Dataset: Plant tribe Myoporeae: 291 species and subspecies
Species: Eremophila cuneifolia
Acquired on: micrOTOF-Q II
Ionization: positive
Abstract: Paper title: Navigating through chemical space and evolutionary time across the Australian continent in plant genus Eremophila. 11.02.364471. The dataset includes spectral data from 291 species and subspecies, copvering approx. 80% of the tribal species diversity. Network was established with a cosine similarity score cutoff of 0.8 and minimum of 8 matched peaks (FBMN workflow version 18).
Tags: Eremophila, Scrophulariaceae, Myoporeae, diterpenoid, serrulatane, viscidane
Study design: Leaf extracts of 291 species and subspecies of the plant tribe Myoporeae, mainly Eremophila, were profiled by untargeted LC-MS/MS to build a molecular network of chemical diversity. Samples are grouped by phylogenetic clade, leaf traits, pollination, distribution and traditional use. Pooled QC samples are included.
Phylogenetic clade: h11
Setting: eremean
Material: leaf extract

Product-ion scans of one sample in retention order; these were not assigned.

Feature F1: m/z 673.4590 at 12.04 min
(83.084 4)
(109.101 9)
(127.109 4)
(149.061 4)
(149.131 5)
(187.148 6)
(189.088 11)
(191.103 6)
(199.153 6)
(219.141 5)
(231.136 6)
(233.149 5)
(245.154 63)
(246.156 10)
(255.208 47)
(256.213 9)
(273.221 27)
(274.225 8)
(283.205 15)
(284.223 5)
(299.200 6)
(301.216 100)
(302.217 31)
(303.234 5)
(319.232 11)

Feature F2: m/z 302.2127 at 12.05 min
(67.053 18)
(69.070 24)
(81.071 40)
(93.069 63)
(95.085 41)
(105.070 32)
(107.086 38)
(109.100 42)
(119.085 30)
(121.101 15)
(131.085 35)
(135.043 24)
(135.117 49)
(139.039 29)
(145.100 51)
(147.113 31)
(149.059 18)
(153.015 26)
(159.117 50)
(161.129 14)
(165.019 23)
(175.073 14)
(175.145 20)
(185.131 25)
(187.149 18)
(189.088 20)
(191.102 16)
(199.146 44)
(213.168 17)
(230.055 30)
(231.141 17)
(245.149 21)
(255.208 100)
(256.214 27)
(258.050 52)
(286.047 68)

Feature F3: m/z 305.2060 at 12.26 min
(65.042 5)
(69.069 5)
(71.047 11)
(81.071 15)
(83.083 5)
(91.054 6)
(95.087 6)
(107.047 7)
(109.062 10)
(109.096 11)
(119.082 5)
(121.107 6)
(123.043 66)
(124.041 9)
(135.080 7)
(135.123 7)
(137.059 100)
(138.063 16)
(143.083 5)
(145.099 10)
(147.079 5)
(149.088 5)
(159.120 5)
(161.051 7)
(163.075 10)
(171.109 4)
(175.076 9)
(177.093 11)
(199.150 5)
(201.180 8)
(203.127 6)
(241.195 5)

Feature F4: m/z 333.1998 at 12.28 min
(71.048 15)
(95.086 5)
(105.081 5)
(127.111 45)
(128.112 7)
(131.049 14)
(187.075 5)
(199.149 5)
(227.137 5)
(257.152 83)
(258.155 18)
(297.191 6)
(315.195 100)
(316.199 23)
(317.214 4)

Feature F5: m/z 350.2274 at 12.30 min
(127.111 19)
(257.152 19)
(258.153 7)
(315.194 100)
(316.200 22)
(317.200 6)
(333.204 7)

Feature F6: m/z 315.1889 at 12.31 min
(67.054 8)
(71.049 41)
(105.032 5)
(105.067 5)
(107.086 6)
(119.088 7)
(127.112 34)
(128.128 10)
(131.048 20)
(133.105 4)
(145.062 9)
(159.079 24)
(160.100 5)
(175.110 18)
(189.093 6)
(193.124 5)
(194.986 5)
(199.136 5)
(213.162 4)
(257.152 100)
(258.154 30)
(297.197 4)

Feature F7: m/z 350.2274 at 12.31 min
(127.113 15)
(257.153 23)
(258.154 4)
(315.194 100)
(316.199 27)
(333.204 7)

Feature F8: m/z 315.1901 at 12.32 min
(71.047 47)
(79.049 6)
(105.067 9)
(109.095 6)
(127.111 36)
(128.144 5)
(131.049 31)
(131.098 7)
(157.097 6)
(159.081 35)
(160.084 5)
(175.106 10)
(187.098 5)
(189.091 5)
(257.155 100)
(258.158 20)

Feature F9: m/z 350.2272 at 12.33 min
(71.049 4)
(127.112 12)
(257.156 22)
(315.194 100)
(316.197 20)
(333.205 6)

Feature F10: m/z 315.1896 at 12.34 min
(71.048 24)
(72.052 6)
(127.112 43)
(131.051 20)
(159.081 16)
(160.090 9)
(175.112 7)
(188.097 5)
(189.083 6)
(257.153 100)
(258.158 18)
(315.190 27)

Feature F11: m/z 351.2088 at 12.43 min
(69.068 7)
(71.048 12)
(81.069 8)
(83.050 10)
(93.072 6)
(105.077 5)
(109.063 5)
(109.116 10)
(121.038 5)
(121.062 10)
(123.118 7)
(127.111 17)
(137.057 10)
(139.107 4)
(147.075 6)
(149.056 7)
(151.040 8)
(159.078 5)
(159.117 6)
(165.057 28)
(173.096 5)
(175.076 9)
(175.109 5)
(179.066 5)
(189.085 4)
(227.142 5)
(229.126 4)
(257.152 10)
(259.188 7)
(269.323 5)
(295.059 5)
(297.184 6)
(315.194 100)
(316.201 14)
(333.204 38)
(334.215 11)

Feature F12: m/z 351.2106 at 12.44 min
(69.073 8)
(71.049 10)
(81.071 8)
(83.055 5)
(93.068 7)
(95.088 7)
(105.069 7)
(107.049 5)
(109.103 11)
(121.060 8)
(121.101 11)
(123.118 5)
(127.109 11)
(133.104 8)
(137.052 6)
(139.112 10)
(147.050 7)
(148.049 11)
(149.059 15)
(151.041 6)
(151.110 9)
(157.093 5)
(161.097 7)
(165.054 28)
(165.089 7)
(175.073 5)
(177.088 7)
(191.104 8)
(227.148 6)
(269.193 5)
(297.191 7)
(315.195 100)
(315.317 6)
(316.194 31)
(333.200 40)
(334.210 7)

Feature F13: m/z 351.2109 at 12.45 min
(71.050 10)
(81.067 7)
(91.054 4)
(107.089 5)
(109.100 6)
(121.101 10)
(123.119 4)
(127.114 7)
(135.120 6)
(137.061 5)
(147.078 8)
(148.049 5)
(149.059 10)
(151.041 9)
(151.134 4)
(161.061 4)
(165.055 30)
(165.091 5)
(166.060 5)
(173.098 5)
(175.073 8)
(177.093 5)
(183.113 5)
(189.088 4)
(191.104 6)
(193.083 4)
(201.124 6)
(229.122 12)
(231.137 6)
(245.155 7)
(272.197 4)
(297.185 8)
(315.195 100)
(316.197 19)
(333.207 32)
(334.219 8)

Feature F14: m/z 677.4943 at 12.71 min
(149.060 25)
(163.075 9)
(177.091 4)
(179.105 6)
(191.108 8)
(193.122 5)
(205.127 8)
(219.141 7)
(233.152 7)
(247.167 12)
(257.226 26)
(258.233 6)
(275.239 22)
(276.242 5)
(285.221 41)
(286.223 12)
(303.231 100)
(304.237 21)
(321.243 27)
(322.249 6)

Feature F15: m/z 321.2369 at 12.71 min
(67.054 14)
(69.068 42)
(71.049 15)
(81.069 29)
(91.054 30)
(93.070 20)
(95.086 41)
(105.071 46)
(107.085 31)
(109.101 36)
(119.083 13)
(121.100 22)
(123.116 16)
(127.110 23)
(133.102 16)
(135.045 40)
(135.117 67)
(145.099 46)
(147.078 12)
(147.118 27)
(149.059 100)
(149.137 13)
(150.062 13)
(159.119 28)
(161.095 29)
(161.134 29)
(163.077 13)
(173.134 25)
(175.144 14)
(177.087 17)
(187.148 23)
(189.163 34)
(191.109 23)
(201.126 16)
(201.161 41)
(257.227 50)

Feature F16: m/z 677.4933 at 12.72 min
(149.059 21)
(163.075 8)
(177.092 5)
(179.106 5)
(191.109 5)
(205.122 5)
(219.137 8)
(233.155 6)
(247.168 12)
(257.227 26)
(258.230 6)
(275.236 25)
(276.239 5)
(285.221 35)
(286.223 8)
(303.231 100)
(304.235 21)
(321.242 27)
(322.245 6)

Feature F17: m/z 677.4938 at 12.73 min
(149.059 23)
(163.076 6)
(177.090 4)
(179.107 5)
(191.107 8)
(205.122 5)
(219.137 8)
(233.153 7)
(247.169 11)
(257.225 28)
(258.229 6)
(275.236 24)
(276.239 4)
(285.221 35)
(286.223 8)
(303.231 100)
(304.234 19)
(321.241 23)
(322.245 5)

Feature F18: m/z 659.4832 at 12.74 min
(125.129 6)
(147.118 4)
(149.061 52)
(149.143 4)
(150.062 6)
(163.075 15)
(177.092 8)
(179.104 7)
(191.108 6)
(193.120 7)
(201.163 6)
(205.122 11)
(219.137 4)
(233.154 9)
(247.167 21)
(257.224 31)
(258.228 7)
(275.237 26)
(285.223 45)
(286.222 15)
(287.233 6)
(303.230 100)
(304.230 21)
(321.238 40)
(322.241 6)
(339.216 11)

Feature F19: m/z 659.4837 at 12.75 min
(149.059 34)
(163.075 7)
(177.093 8)
(179.104 6)
(191.111 12)
(201.163 4)
(205.119 7)
(219.134 12)
(233.150 12)
(247.168 18)
(257.228 27)
(258.229 5)
(267.206 5)
(275.234 24)
(276.236 5)
(285.220 41)
(286.220 12)
(303.231 100)
(304.236 23)
(321.239 23)
(322.248 8)
(339.221 7)

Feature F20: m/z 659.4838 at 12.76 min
(149.061 41)
(150.065 7)
(163.074 18)
(177.094 10)
(179.106 4)
(191.108 8)
(193.121 8)
(205.125 10)
(219.144 7)
(233.149 9)
(234.156 4)
(247.169 15)
(257.225 29)
(258.224 7)
(275.238 22)
(276.242 5)
(285.222 42)
(286.222 12)
(303.230 100)
(304.233 16)
(321.244 19)

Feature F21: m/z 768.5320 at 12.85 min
(376.259 100)
(377.260 17)
(378.264 7)
(393.286 73)
(394.280 18)

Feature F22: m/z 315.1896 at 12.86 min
(69.070 6)
(71.049 5)
(117.076 5)
(131.086 5)
(145.063 5)
(145.099 9)
(160.084 5)
(185.126 7)
(188.082 29)
(189.096 12)
(197.134 5)
(240.132 5)
(299.038 5)
(300.061 100)
(301.069 16)

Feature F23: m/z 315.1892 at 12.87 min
(71.048 10)
(81.073 8)
(83.047 6)
(95.086 6)
(105.086 8)
(107.092 7)
(109.104 6)
(123.116 6)
(127.113 7)
(131.094 6)
(135.114 6)
(143.083 8)
(145.065 7)
(145.101 8)
(146.071 6)
(147.090 6)
(155.079 6)
(160.085 10)
(161.100 7)
(163.096 5)
(175.071 8)
(188.081 34)
(189.087 15)
(190.098 5)
(229.041 7)
(271.209 10)
(285.048 9)
(299.099 7)
(300.063 100)
(301.067 32)
(315.189 73)

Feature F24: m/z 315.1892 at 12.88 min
(71.047 11)
(104.054 6)
(109.100 7)
(117.067 5)
(127.111 19)
(131.081 7)
(132.088 6)
(135.044 9)
(145.099 9)
(157.101 7)
(160.085 21)
(175.099 5)
(185.066 7)
(185.134 8)
(187.085 9)
(188.083 40)
(189.086 13)
(197.145 7)
(285.032 10)
(299.049 7)
(299.114 7)
(299.199 6)
(300.062 100)
(301.075 13)
(315.193 68)

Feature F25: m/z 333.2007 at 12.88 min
(71.046 9)
(107.084 5)
(127.109 21)
(135.112 5)
(147.111 7)
(149.085 5)
(159.077 5)
(173.054 5)
(185.062 6)
(185.128 7)
(187.081 12)
(188.085 12)
(189.081 6)
(213.088 5)
(242.116 8)
(297.184 17)
(315.193 100)
(316.204 23)

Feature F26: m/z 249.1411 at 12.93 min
(79.054 8)
(83.049 42)
(85.062 6)
(91.055 9)
(93.068 12)
(95.013 100)
(96.018 10)
(99.088 4)
(105.069 8)
(117.076 6)
(119.084 13)
(120.093 4)
(121.106 7)
(129.070 6)
(143.100 4)
(145.100 8)
(147.078 29)
(163.077 4)
(175.073 4)
(201.159 8)

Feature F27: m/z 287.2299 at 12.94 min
(67.053 12)
(69.066 20)
(81.070 11)
(83.084 9)
(91.054 15)
(95.083 6)
(105.069 52)
(107.087 24)
(109.099 14)
(117.070 8)
(118.068 9)
(119.084 100)
(120.090 12)
(121.117 7)
(129.066 8)
(131.085 22)
(132.092 9)
(133.061 17)
(133.097 31)
(143.082 12)
(145.102 37)
(146.103 7)
(157.101 81)
(159.117 43)
(161.100 11)
(161.132 14)
(169.102 7)
(170.105 7)
(171.118 34)
(173.134 15)
(185.136 24)
(186.230 6)
(187.141 8)
(199.157 10)
(201.163 27)
(229.168 9)

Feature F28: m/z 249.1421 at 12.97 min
(79.053 7)
(81.070 5)
(83.049 34)
(93.069 5)
(95.013 100)
(96.017 5)
(119.085 9)
(121.098 7)
(129.069 8)
(147.079 22)

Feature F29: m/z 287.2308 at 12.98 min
(69.070 10)
(71.049 14)
(81.072 9)
(83.083 6)
(91.054 5)
(93.066 11)
(95.086 5)
(105.070 44)
(107.085 10)
(109.100 7)
(117.068 11)
(119.085 100)
(120.088 9)
(121.101 9)
(131.087 11)
(133.107 8)
(142.075 5)
(143.086 11)
(144.089 5)
(145.099 25)
(147.115 8)
(156.091 9)
(157.100 66)
(158.106 8)
(159.117 49)
(160.117 5)
(171.120 13)
(173.132 6)
(185.131 18)
(186.140 5)
(187.146 8)
(199.152 9)
(201.163 23)
(202.167 6)
(213.167 9)
(285.079 5)

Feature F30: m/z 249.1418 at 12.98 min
(83.049 39)
(93.070 4)
(95.013 100)
(96.015 6)
(119.084 9)
(121.099 6)
(129.070 5)
(147.080 24)
